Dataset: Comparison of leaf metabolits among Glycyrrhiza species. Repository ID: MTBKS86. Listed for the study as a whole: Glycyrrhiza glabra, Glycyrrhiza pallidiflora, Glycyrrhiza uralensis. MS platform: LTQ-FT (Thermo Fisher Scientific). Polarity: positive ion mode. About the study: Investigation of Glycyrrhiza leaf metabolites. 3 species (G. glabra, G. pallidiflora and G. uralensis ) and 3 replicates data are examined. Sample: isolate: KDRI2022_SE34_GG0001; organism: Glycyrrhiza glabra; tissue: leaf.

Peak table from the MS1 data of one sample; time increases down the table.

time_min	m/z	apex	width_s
25.11	717.248	1.8e5	18
25.11	712.293	1.6e5	18
25.13	406.207	5.7e5	8
25.16	411.163	5.5e5	11
25.20	794.382	3.8e5	10
25.20	799.337	3.2e5	10
25.20	411.151	1.5e5	16
25.23	595.166	2.7e6	13
25.23	406.207	7.6e5	8
25.23	595.143	5.3e5	11
25.23	376.038	2.1e5	8
25.23	1005.323	1.8e5	10
25.27	595.178	2.1e5	11
25.30	617.148	2.2e5	14
25.32	376.038	2.2e5	6
25.37	400.218	2.9e5	12
25.37	405.173	2.6e5	10
25.44	376.038	1.8e5	16
25.58	603.133	1.9e5	16
25.61	581.151	1.2e6	16
25.61	581.128	1.8e5	14
25.83	572.234	2.0e5	11
25.83	577.190	1.6e5	10
25.86	619.164	2.0e5	12
25.86	614.208	1.7e5	12
25.86	597.182	1.7e5	12
25.98	497.200	3.2e5	15
25.98	492.244	2.9e5	15
26.38	376.038	1.7e5	49
26.40	619.164	7.8e5	13
26.43	597.182	1.1e6	13
26.43	597.158	2.2e5	13
26.51	602.245	1.8e5	12
26.63	802.329	1.7e5	14
26.65	565.156	5.4e5	10
26.73	741.225	3.1e5	11
26.77	376.038	1.8e5	24
27.06	376.038	1.9e5	22
27.18	587.138	6.1e5	20
27.23	565.156	5.2e6	15
27.23	1129.305	4.4e5	12
27.23	282.578	2.3e5	15
27.23	1151.286	2.2e5	17
27.25	565.134	1.2e6	15
27.25	282.572	3.5e5	5
27.25	282.576	1.6e5	14
27.29	282.580	2.0e5	11
27.32	282.572	2.9e5	5
27.39	585.218	2.5e5	10
27.39	602.221	1.8e5	10
27.41	602.245	8.1e5	10
27.41	607.200	5.4e5	9
27.64	376.038	1.7e5	36
27.94	847.252	5.3e5	10
27.94	869.234	1.7e5	10
27.94	663.190	1.7e5	18
27.94	378.035	1.6e5	45
27.98	658.235	3.4e5	17
28.05	627.156	1.9e6	11
28.05	627.130	2.7e5	11
28.05	649.138	2.4e5	13
28.07	565.156	4.8e5	13
28.07	602.245	1.5e5	11
28.16	589.153	4.8e5	14
28.19	567.171	9.9e5	14
28.19	567.150	1.7e5	12
28.25	426.176	2.2e5	11
28.25	681.167	2.0e5	11
28.38	579.171	8.2e5	10
28.64	492.244	1.0e6	15
28.66	497.200	9.0e5	15
28.66	966.456	2.5e5	10
28.66	971.412	2.2e5	11
28.66	492.228	1.5e5	15
28.66	497.183	1.5e5	13
28.91	609.281	2.9e5	170
29.04	473.202	2.4e5	12
29.08	449.108	1.6e5	9
29.10	665.172	3.6e5	12
29.10	705.165	2.6e5	14
29.10	683.183	1.6e5	14
29.18	376.038	2.0e5	62
29.28	688.234	1.8e5	14
29.33	688.246	9.6e5	14
29.33	693.201	6.3e5	14
29.33	509.166	4.5e5	14
29.33	688.214	2.5e5	14
29.49	376.038	1.7e5	15
29.59	535.145	2.2e5	10
29.66	376.038	2.0e5	34
29.68	651.156	1.6e5	10
29.93	693.201	1.5e5	11
29.96	688.246	1.9e5	11
29.99	709.198	2.2e5	10
30.04	549.161	2.6e5	9
30.07	621.180	3.5e5	11
30.09	599.197	1.5e6	9
30.09	599.174	2.9e5	9
30.09	977.292	1.9e5	11
30.12	374.145	3.5e5	12
30.12	379.100	2.0e5	14
30.19	1244.303	2.0e5	21
30.22	376.038	2.1e5	18
30.24	1222.320	2.6e5	18
30.27	611.160	1.1e7	13
30.27	611.137	1.4e6	16
30.27	305.581	7.6e5	10
30.27	305.583	1.8e5	13
30.27	612.178	1.6e5	16
30.29	305.574	2.6e5	16
30.31	1221.317	4.2e5	18
30.31	305.578	2.0e5	15
30.34	611.173	5.1e5	19
30.34	378.037	1.4e5	7
30.41	633.143	5.9e5	22
30.41	1243.300	3.0e5	21
30.41	630.135	1.8e5	12
30.51	817.241	4.7e5	11
30.58	503.249	2.4e5	11
30.58	543.242	1.9e5	13
30.58	376.038	1.6e5	11
30.65	641.172	4.2e5	11
30.65	433.113	1.6e5	10
30.76	487.215	4.3e5	10
30.76	482.260	2.5e5	10
30.80	376.038	1.9e5	9
31.00	774.246	4.7e5	15
31.00	779.202	2.9e5	15
31.00	757.220	1.9e5	15
31.11	583.203	5.5e5	10
31.11	433.113	2.2e5	8
31.11	605.185	1.9e5	10
31.22	549.161	2.0e5	11
31.58	609.281	2.9e5	123
31.58	376.038	2.0e5	70
31.79	617.148	6.2e5	17
31.79	410.181	3.8e5	10
31.79	393.155	2.7e5	13
31.81	595.166	3.0e6	13
31.81	595.143	6.2e5	13
31.81	1211.307	1.9e5	13
31.84	465.103	4.0e5	13
31.92	774.246	1.6e5	12
31.99	581.187	2.2e5	10
31.99	457.241	1.5e5	9
32.09	379.137	3.9e5	12
32.09	374.181	3.2e5	12
32.09	713.302	2.6e5	9
32.09	735.284	1.7e5	9
32.11	685.199	3.5e5	9
32.11	577.190	2.1e5	13
32.11	376.038	2.0e5	10
32.13	572.234	2.7e5	13
32.36	614.140	1.7e5	12
32.39	617.148	7.5e5	19
32.41	1211.307	3.3e5	16
32.46	1189.326	5.6e5	15
32.46	596.160	2.2e5	13
32.46	297.577	2.1e5	15
32.48	595.165	9.8e6	13
32.48	297.583	7.0e5	9
32.48	1212.311	1.9e5	16
32.48	423.165	1.7e5	10
32.55	440.192	4.5e5	13
32.55	445.147	2.0e5	12
32.58	437.145	2.0e5	8
32.73	685.199	3.0e6	12
32.73	685.167	8.6e5	11
32.73	685.187	6.0e5	12
32.73	707.181	4.8e5	14
32.73	342.591	2.2e5	9
32.73	1369.389	2.2e5	11
32.73	342.599	1.5e5	9
32.86	625.177	2.6e6	11
32.86	551.104	5.1e5	13
32.86	625.150	4.4e5	11
32.86	647.159	4.1e5	12
32.97	569.187	3.2e5	9
33.00	440.192	1.6e5	9
33.10	715.209	3.3e5	11
33.10	433.113	3.3e5	13
33.10	949.263	2.8e5	9
33.13	589.192	2.2e5	11
33.13	505.134	1.8e5	12
33.22	378.035	1.7e5	181
33.24	376.038	1.9e5	52
33.26	503.210	3.4e5	10
33.26	498.255	2.3e5	10
33.32	440.192	1.8e6	7
33.35	440.185	1.7e5	19
33.35	653.218	1.5e5	19
33.37	261.113	4.0e5	6
33.40	867.290	2.8e5	18
33.40	378.035	1.4e5	5
33.42	423.165	1.8e6	16
33.42	862.351	1.2e6	16
33.42	585.218	6.2e5	12
33.42	845.324	4.8e5	14
33.42	261.112	4.5e5	12
33.42	683.271	3.9e5	12
33.42	862.333	3.8e5	16
33.42	423.153	3.2e5	16
33.44	440.192	2.0e6	13
33.44	445.147	8.3e5	19
33.44	440.179	4.4e5	18
33.44	862.301	3.3e5	16
33.44	445.134	1.5e5	19
33.46	867.307	7.7e5	18
33.46	261.113	3.5e5	6
33.46	867.256	2.2e5	18
33.58	858.304	1.8e5	8
33.58	841.278	1.6e5	10
33.61	388.160	4.5e5	6
33.68	388.160	7.9e5	12
33.68	393.116	5.1e5	12
33.70	388.150	1.7e5	12
33.81	463.124	2.5e5	11
34.02	376.038	2.0e5	8
34.04	471.090	1.6e5	10
34.07	644.313	5.8e5	8
34.07	449.108	4.0e5	10
34.10	649.269	6.8e5	8
34.10	627.287	4.4e5	8
34.18	479.155	2.3e5	6
34.18	435.129	1.5e5	8
34.20	533.129	1.1e6	10
34.23	933.268	3.8e5	7
34.23	753.189	1.8e5	10
34.23	555.111	1.5e5	12
34.25	496.182	6.3e5	11
34.25	479.155	4.8e5	8
34.25	501.137	3.6e5	11
34.25	658.235	1.9e5	11
34.30	376.038	2.4e5	53
34.33	771.199	7.5e5	10
34.33	563.140	5.9e5	9
34.33	771.159	1.6e5	10
34.37	841.278	1.9e5	10
34.46	451.124	1.6e5	5
34.52	601.153	3.2e5	12
34.55	579.171	3.8e6	10
34.55	771.199	2.1e6	8
34.55	579.149	7.2e5	10
34.55	771.159	5.6e5	8
34.55	771.185	3.6e5	11
34.55	793.181	1.7e5	11
34.55	385.589	1.5e5	10
34.57	289.586	1.5e5	10
34.62	526.192	2.8e5	10
34.62	509.166	2.5e5	11
34.65	801.210	2.1e5	10
34.69	1267.633	3.2e5	9
34.73	494.239	1.6e5	9
34.77	1121.576	1.5e5	9
34.81	1028.486	1.5e5	12
34.84	634.244	1.9e5	7
34.86	655.188	1.7e6	8
34.86	655.159	3.5e5	8
34.86	655.176	2.6e5	8
34.86	677.170	2.5e5	8
34.91	435.129	1.8e5	6
34.94	535.109	7.3e5	7
34.99	509.158	2.2e5	7
35.03	509.166	2.2e6	8
35.03	526.192	1.8e6	11
35.03	531.148	6.8e5	11
35.03	1034.352	6.7e5	8
35.03	1039.307	5.1e5	8
35.03	1017.326	3.3e5	8
35.03	509.148	2.8e5	8
35.03	526.173	2.6e5	11
35.05	376.038	2.4e5	14
35.05	948.409	2.3e5	7
35.08	440.249	2.9e5	9
35.13	1044.481	1.7e5	10
35.19	583.203	8.3e5	9
35.19	553.153	2.7e5	9
35.22	548.198	3.1e5	9
35.25	587.304	4.3e5	11
35.28	582.349	2.5e5	11
35.32	376.038	2.3e5	11
35.35	519.114	2.8e5	9
35.37	459.223	2.5e5	7
35.44	465.232	3.1e5	5
35.50	487.216	1.3e6	8
35.50	482.260	1.2e6	7
35.50	447.223	2.6e5	7
35.50	482.244	2.1e5	8
35.50	466.237	1.8e5	7
35.50	487.199	1.8e5	8
35.50	482.254	1.6e5	7
35.53	527.247	1.1e6	8
35.53	522.291	9.2e5	8
35.53	527.116	2.4e5	13
35.53	522.273	1.5e5	8
35.56	549.124	9.4e5	10
35.59	549.104	1.6e5	10
35.64	645.274	2.5e5	8
35.64	376.038	2.1e5	27
35.64	459.223	1.8e5	8
35.64	640.318	1.5e5	8
35.74	648.223	1.6e5	8
35.77	828.294	2.3e5	8
35.77	811.267	2.0e5	8
35.85	669.203	2.5e6	8
35.85	669.173	5.8e5	8
35.85	691.186	3.7e5	8
35.85	1337.401	1.6e5	8
35.88	549.124	2.9e5	9
35.88	751.246	2.0e5	8
35.90	433.113	1.6e5	9
35.96	634.243	1.0e6	7
35.96	634.216	2.2e5	7
35.98	1105.581	1.5e5	10
36.03	376.038	2.2e5	29
36.06	926.367	4.9e5	9
36.06	931.322	2.5e5	9
36.06	909.341	2.4e5	9
36.11	828.294	2.1e5	10
36.11	811.267	1.8e5	9
36.11	891.330	1.5e5	9
36.15	482.202	2.1e5	8
36.23	1058.410	2.7e5	7
36.23	837.246	2.0e5	9
36.27	527.247	1.5e6	9
36.27	522.291	1.1e6	9
36.27	487.254	8.0e5	9
36.27	505.265	4.8e5	9
36.27	1026.550	2.3e5	8
36.27	1031.505	2.2e5	8
36.27	527.228	2.2e5	9
36.27	522.273	1.9e5	9
36.27	522.284	1.6e5	9
36.36	721.219	1.5e5	8
36.38	662.239	9.1e5	8
36.38	755.190	7.2e5	10
36.38	777.186	2.2e5	12
36.38	377.592	2.0e5	8
36.41	755.205	3.2e6	8
36.41	755.166	8.9e5	8
36.41	376.038	2.5e5	56
36.41	377.602	1.7e5	8
36.41	519.114	1.5e5	9
36.44	634.243	1.8e5	7
36.44	235.181	1.6e5	32
36.44	756.309	1.5e5	9
36.53	527.247	7.2e5	9
36.53	487.254	5.1e5	9
36.53	505.265	4.6e5	9
36.53	854.273	1.9e5	8
36.53	837.246	1.9e5	8
36.62	531.114	3.2e5	10
36.65	756.309	1.5e5	8
36.69	973.502	6.1e5	8
36.69	973.439	1.5e5	8
36.77	547.145	4.3e5	9
36.77	732.317	2.9e5	9
36.77	662.239	1.8e5	8
36.77	837.247	1.7e5	9
36.77	854.273	1.5e5	9
36.82	842.309	6.0e5	11
36.82	825.283	3.7e5	9
36.82	847.265	2.8e5	11
36.82	842.292	2.1e5	7
36.82	842.262	1.4e5	11
36.84	517.134	2.0e6	9
36.84	517.117	4.0e5	9
36.87	378.035	2.1e5	363
36.89	639.193	2.6e5	9
36.89	417.118	2.2e5	8
36.97	702.307	7.2e5	9
36.97	959.524	4.3e5	9
36.97	702.273	1.5e5	9
36.99	483.221	5.7e5	11
36.99	461.239	4.6e5	7
36.99	478.265	3.4e5	11
37.06	676.218	1.7e5	9
37.10	841.423	1.5e5	9
37.14	943.491	2.3e5	9
37.18	235.180	1.5e5	22
37.21	957.508	3.9e5	11
37.29	827.444	2.8e5	9
37.29	702.307	1.8e5	9
37.29	235.181	1.5e5	27
37.33	419.134	7.0e5	8
37.33	837.262	2.1e5	8
37.33	503.192	1.5e5	10
37.42	1231.613	3.9e5	10
37.47	1105.581	2.9e5	11
37.52	394.208	3.9e5	8
37.52	399.163	3.4e5	8
37.52	929.513	2.3e5	14
37.52	563.213	2.3e5	10
37.54	943.492	1.5e5	8
37.54	770.382	1.5e5	7
37.61	376.038	2.1e5	28
37.64	503.119	1.0e6	10
37.64	503.101	1.5e5	10
37.66	1317.612	3.0e5	8
37.73	697.341	1.5e5	8
